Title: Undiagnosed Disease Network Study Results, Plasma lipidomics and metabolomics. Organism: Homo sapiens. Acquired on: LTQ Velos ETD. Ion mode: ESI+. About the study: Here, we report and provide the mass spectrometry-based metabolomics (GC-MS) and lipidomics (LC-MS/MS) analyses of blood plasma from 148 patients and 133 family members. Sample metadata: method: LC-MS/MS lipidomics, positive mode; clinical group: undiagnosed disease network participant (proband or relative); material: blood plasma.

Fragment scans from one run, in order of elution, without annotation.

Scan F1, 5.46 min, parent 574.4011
MAJOR, > 40 %: 556.5047 557.3873
MODERATE, 10–40 %: 355.2674 402.2416 475.9202 477.0310 495.2448 501.5406 502.9487 511.2541 515.0485 516.0019 516.7096 528.1417 530.6071 538.2342 539.3524 555.3899 565.3995
MINOR, ≤ 10 %: 345.2540 358.2414 367.3799 431.1447 448.4986 486.9782 489.1094 492.9571 566.5451

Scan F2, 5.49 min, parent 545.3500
MAJOR, > 40 %: 485.0445 527.3507
MODERATE, 10–40 %: 251.2488 385.1621 413.3796 415.3382 416.2288 427.1472 447.0097 459.9876 486.3692 487.3292 509.4542 528.2893
MINOR, ≤ 10 %: 168.1464 254.8943 261.1733 269.1688 307.7808 322.3246 373.3706 403.4218 425.4088 446.3211 501.3983 502.2079 510.1253 526.4476

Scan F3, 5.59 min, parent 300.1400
MAJOR, > 40 %: 283.1350
MODERATE, 10–40 %: 282.1122
MINOR, ≤ 10 %: 82.0670 112.9745 114.1029 200.0948 214.8711 228.2278 239.1801 239.9919 242.1638 244.0822 255.1512 268.2266 285.1876

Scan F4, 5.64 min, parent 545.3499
MAJOR, > 40 %: 484.9877 527.3600
MODERATE, 10–40 %: 341.1527 357.2019 426.9747 487.2122 509.3723 526.5175 528.3901 536.8868
MINOR, ≤ 10 %: 184.0428 211.0134 223.2462 371.2007 397.1338 399.1553 425.1860 447.1150 452.6713 460.0054 474.3076 482.4562 483.2120 501.2255 508.3499 525.6004 529.1541 545.3504

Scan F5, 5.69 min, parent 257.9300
MAJOR, > 40 %: 201.0132 239.1479 240.0955 241.0778
MODERATE, 10–40 %: 168.1485 187.2122 197.0461 198.9089 202.0566 212.0575 213.2051 215.0815 216.9026 229.1964 230.0228
MINOR, ≤ 10 %: 81.0945 98.9962 114.0724 121.1146 148.0656 149.1375 152.0547 154.0332 183.1924 184.0111 185.9948 209.1089 228.2066

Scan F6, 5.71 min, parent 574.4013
MAJOR, > 40 %: 339.7829 357.1468 493.7448 497.4321 533.0637
MODERATE, 10–40 %: 110.0480 144.9860 231.9669 417.6959

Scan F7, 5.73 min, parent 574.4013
MAJOR, > 40 %: 555.4550 556.4785 557.3843
MODERATE, 10–40 %: 123.0652 352.3031 428.3127 453.2808 477.1810 489.1697 511.2875 514.2296 515.2661 516.3286 537.6901 538.6223 539.3571 565.3790
MINOR, ≤ 10 %: 399.1667 459.3921 463.4675 480.9717 487.3190 488.3876 490.1677 499.4283 510.5328 531.2291 532.5154

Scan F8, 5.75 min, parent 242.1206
MAJOR, > 40 %: 182.1484 196.1095 224.2164
MODERATE, 10–40 %: 101.0919 102.1008 134.9227 181.0969 186.2125 200.0573 200.9270 213.7808 225.1201
MINOR, ≤ 10 %: 88.0742 103.1028 106.0469 149.1736 225.7773

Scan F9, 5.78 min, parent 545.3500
MAJOR, > 40 %: 184.0626 185.0741 526.3695 527.3549
MODERATE, 10–40 %: 186.1051 449.4287 460.3422 471.2221 485.1665 487.2687
MINOR, ≤ 10 %: 187.1502 255.0793 283.8227 291.1624 293.2344 335.9160 357.1608 435.0487 443.1864 459.2206 483.4334 497.1937 525.3015 528.3549

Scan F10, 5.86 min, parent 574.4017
MAJOR, > 40 %: 202.7760 204.9339 224.8786 278.1606 375.1666 427.2378 431.2283 555.7468
MODERATE, 10–40 %: 131.8943 257.1510 284.0975

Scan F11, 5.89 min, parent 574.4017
MAJOR, > 40 %: 487.0759 555.5648 556.4024 557.3519
MODERATE, 10–40 %: 431.2582 448.4388 476.1616 488.4408 514.6993 539.4109
MINOR, ≤ 10 %: 215.0763 293.2509 331.1835 371.4139 372.2892 375.1916 399.3394 417.3796 460.1953 463.3427 509.0124 512.4914 515.5465 537.7241 538.3775 545.4245 546.6910 566.1246

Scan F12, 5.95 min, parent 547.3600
MAJOR, > 40 %: 487.1824 529.3165 530.3228 538.1025
MODERATE, 10–40 %: 488.2796 528.4229 538.8632
MINOR, ≤ 10 %: 398.4687 399.3552 431.1749 448.8199 475.1358 511.3568 527.6262

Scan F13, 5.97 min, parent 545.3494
MAJOR, > 40 %: 526.4191 527.3313
MODERATE, 10–40 %: 184.0939 186.2004
MINOR, ≤ 10 %: 127.1142 185.0808 225.8486 501.4654 525.5790

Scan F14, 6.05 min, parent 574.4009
MAJOR, > 40 %: 487.3353 555.3298 556.3540 557.3094 564.9219
MODERATE, 10–40 %: 263.2233 285.2108 292.2562 319.3370 371.3045 375.2188 399.2433 400.9389 419.0432 421.2877 431.3391 455.1857 457.8061 476.0383 488.2720 514.0389 519.6259 530.2425 536.2310 537.2822 539.3253 540.2457 565.9653

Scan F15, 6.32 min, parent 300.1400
MAJOR, > 40 %: 282.2467 283.1864
MODERATE, 10–40 %: 141.9807 240.1716 241.1720 252.9727 264.2070
MINOR, ≤ 10 %: 83.0909 139.0792 168.0261 198.0381 227.0948 236.1772 256.2556 258.2058 271.9403

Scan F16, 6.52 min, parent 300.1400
MAJOR, > 40 %: 283.2870
MODERATE, 10–40 %: 237.1622 240.1413 264.2976 280.1272
MINOR, ≤ 10 %: 81.1032 155.0828 167.0822 184.1005 185.0566 198.0838 199.0912 253.1451 255.2791 256.2302 257.1142 258.2414 265.1739 281.3465

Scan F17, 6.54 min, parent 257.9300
MAJOR, > 40 %: 104.0069 240.1375
MODERATE, 10–40 %: 105.0314 128.9267 201.2011 215.2451 216.2284 223.2711 230.2516 239.2611 241.1587
MINOR, ≤ 10 %: 84.1126 106.1057 118.1054 121.0000 127.9675 142.1216 144.1791 159.0780 163.0307 175.0212 198.2402 212.1929

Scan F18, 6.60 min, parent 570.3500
MAJOR, > 40 %: 184.0736
MODERATE, 10–40 %: 104.1069 105.1102 185.0772 186.0780 570.3458
MINOR, ≤ 10 %: 552.3353

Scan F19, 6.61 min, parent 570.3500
MAJOR, > 40 %: 551.2917 552.2634
MODERATE, 10–40 %: 183.9986
MINOR, ≤ 10 %: 184.9923

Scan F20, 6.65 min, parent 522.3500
MAJOR, > 40 %: 184.0736
MODERATE, 10–40 %: 185.0772 186.0779
MINOR, ≤ 10 %: 458.4083

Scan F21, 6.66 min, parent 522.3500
MAJOR, > 40 %: 184.0347 504.3375
MODERATE, 10–40 %: 185.0345 186.0574 503.3475
MINOR, ≤ 10 %: 457.4087 485.4029

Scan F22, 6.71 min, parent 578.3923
MAJOR, > 40 %: 520.2566
MODERATE, 10–40 %: 559.3066 560.3645
MINOR, ≤ 10 %: 519.2214 561.2766

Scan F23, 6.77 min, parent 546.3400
MAJOR, > 40 %: 104.1070 184.0736
MODERATE, 10–40 %: 105.1102 185.0772 186.0779 546.3467
MINOR, ≤ 10 %: 528.3353

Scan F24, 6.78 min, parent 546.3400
MAJOR, > 40 %: 527.3195 528.3220
MODERATE, 10–40 %: 184.0202 185.0268 529.3268
MINOR, ≤ 10 %: 186.0964

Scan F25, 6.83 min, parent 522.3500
MAJOR, > 40 %: 184.0736
MODERATE, 10–40 %: 104.1069 105.1103 185.0772 186.0779 522.3464
MINOR, ≤ 10 %: 504.3358

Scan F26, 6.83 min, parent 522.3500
MAJOR, > 40 %: 503.2731
MODERATE, 10–40 %: 183.9909 504.1972
MINOR, ≤ 10 %: 184.9688

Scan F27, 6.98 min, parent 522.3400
MAJOR, > 40 %: 104.1068 184.0734
MODERATE, 10–40 %: 105.1102 185.0769 186.0778 504.3356 522.3456

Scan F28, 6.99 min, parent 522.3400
MAJOR, > 40 %: 504.2923
MODERATE, 10–40 %: 184.0123 503.3285
MINOR, ≤ 10 %: 185.0269 186.0154 502.3387

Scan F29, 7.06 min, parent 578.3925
MAJOR, > 40 %: 520.3865
MODERATE, 10–40 %: 559.5059 560.5240
MINOR, ≤ 10 %: 147.1064 165.0982 279.3411 355.3054 403.3684 404.4263 535.3375 541.5565 561.4512

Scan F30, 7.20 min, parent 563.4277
MAJOR, > 40 %: 339.2508
MODERATE, 10–40 %: 247.1672 563.4285

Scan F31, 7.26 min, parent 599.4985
MAJOR, > 40 %: 470.1033 526.1268
MODERATE, 10–40 %: 273.1880 475.3492 581.3090 582.4043
MINOR, ≤ 10 %: 476.2942 517.4637 539.4003 590.5971

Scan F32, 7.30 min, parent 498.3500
MAJOR, > 40 %: 184.0735 185.0771
MODERATE, 10–40 %: 186.0778
MINOR, ≤ 10 %: 498.3444

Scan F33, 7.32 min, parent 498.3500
MAJOR, > 40 %: 184.0416 185.0249 480.3217
MODERATE, 10–40 %: 186.0019 479.3650
MINOR, ≤ 10 %: 478.4393

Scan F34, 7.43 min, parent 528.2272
MAJOR, > 40 %: 184.0175 510.3369
MODERATE, 10–40 %: 241.1805 378.2034 387.2518 448.2566 469.2454 472.1404
MINOR, ≤ 10 %: 322.2491 377.0595 433.1928 509.4008 511.3707

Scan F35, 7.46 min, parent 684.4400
MAJOR, > 40 %: 635.3188 650.3507
MODERATE, 10–40 %: 569.3149 607.2568 634.3405 652.3239
MINOR, ≤ 10 %: 183.9492 283.1296 327.1142 371.1177 415.2649 429.0115 599.1275 666.4813 667.3418

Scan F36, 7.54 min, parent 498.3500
MAJOR, > 40 %: 184.0735
MODERATE, 10–40 %: 104.1069 105.1102 185.0771 186.0778 498.3459
MINOR, ≤ 10 %: 480.3353

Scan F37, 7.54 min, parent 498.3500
MAJOR, > 40 %: 479.3133 480.2893
MODERATE, 10–40 %: 184.0182
MINOR, ≤ 10 %: 104.0180 185.0035

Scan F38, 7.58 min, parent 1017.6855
MAJOR, > 40 %: 184.0736
MODERATE, 10–40 %: 104.1070 496.3407
MINOR, ≤ 10 %: 478.3301 522.3565

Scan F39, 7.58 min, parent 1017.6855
MAJOR, > 40 %: 496.2626 522.2582
MODERATE, 10–40 %: 478.2467 504.2720 625.3720
MINOR, ≤ 10 %: 510.2579 536.2784 679.3736

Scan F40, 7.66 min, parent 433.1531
MAJOR, > 40 %: 335.1620 377.1039
MODERATE, 10–40 %: 215.1419 279.1495 321.0703
MINOR, ≤ 10 %: 223.0495 244.9861 271.2113

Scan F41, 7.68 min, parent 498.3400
MAJOR, > 40 %: 104.1069 184.0736 185.0771
MODERATE, 10–40 %: 105.1103 186.0779 498.3459
MINOR, ≤ 10 %: 480.3359

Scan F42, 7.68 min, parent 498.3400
MAJOR, > 40 %: 479.3340 480.3236
MODERATE, 10–40 %: 184.0195 185.0486
MINOR, ≤ 10 %: 104.0847 186.0444 478.3898

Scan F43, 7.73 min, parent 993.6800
MAJOR, > 40 %: 104.1069 184.0735 497.3438 498.3455
MODERATE, 10–40 %: 105.1103 185.0771 459.2482 496.3406
MINOR, ≤ 10 %: 186.0779 478.3296 479.3330 480.3352 518.3233

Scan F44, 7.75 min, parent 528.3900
MAJOR, > 40 %: 104.1068 184.0734 528.3947
MODERATE, 10–40 %: 510.3834

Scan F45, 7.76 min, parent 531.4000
MAJOR, > 40 %: 104.1068 184.0734 531.4057
MODERATE, 10–40 %: 105.1102 185.0770 186.0777 513.3947

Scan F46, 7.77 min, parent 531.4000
MAJOR, > 40 %: 512.3811 513.3496
MODERATE, 10–40 %: 184.0106 184.9834
MINOR, ≤ 10 %: 186.0318

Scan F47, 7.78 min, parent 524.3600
MAJOR, > 40 %: 505.3282 506.3071
MODERATE, 10–40 %: 184.0164 185.0246
MINOR, ≤ 10 %: 186.0139

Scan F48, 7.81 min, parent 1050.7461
MAJOR, > 40 %: 104.1069 184.0735 522.3563 529.3995
MINOR, ≤ 10 %: 504.3459 511.3891

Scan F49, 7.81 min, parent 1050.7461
MAJOR, > 40 %: 522.3161 529.3707
MODERATE, 10–40 %: 504.3132 511.4527 625.4010 632.4791
MINOR, ≤ 10 %: 528.4586 536.3310 543.3886

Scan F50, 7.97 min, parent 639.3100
MAJOR, > 40 %: 583.2489
MODERATE, 10–40 %: 526.1841 527.1863 582.2461 639.3123
MINOR, ≤ 10 %: 393.0867 394.0900 395.0915

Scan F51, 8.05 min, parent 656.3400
MAJOR, > 40 %: 110.8751 168.1279 275.9470 335.9073 343.1181 348.4021 365.2027 473.3224 525.1494 541.1477 597.3201 653.1062
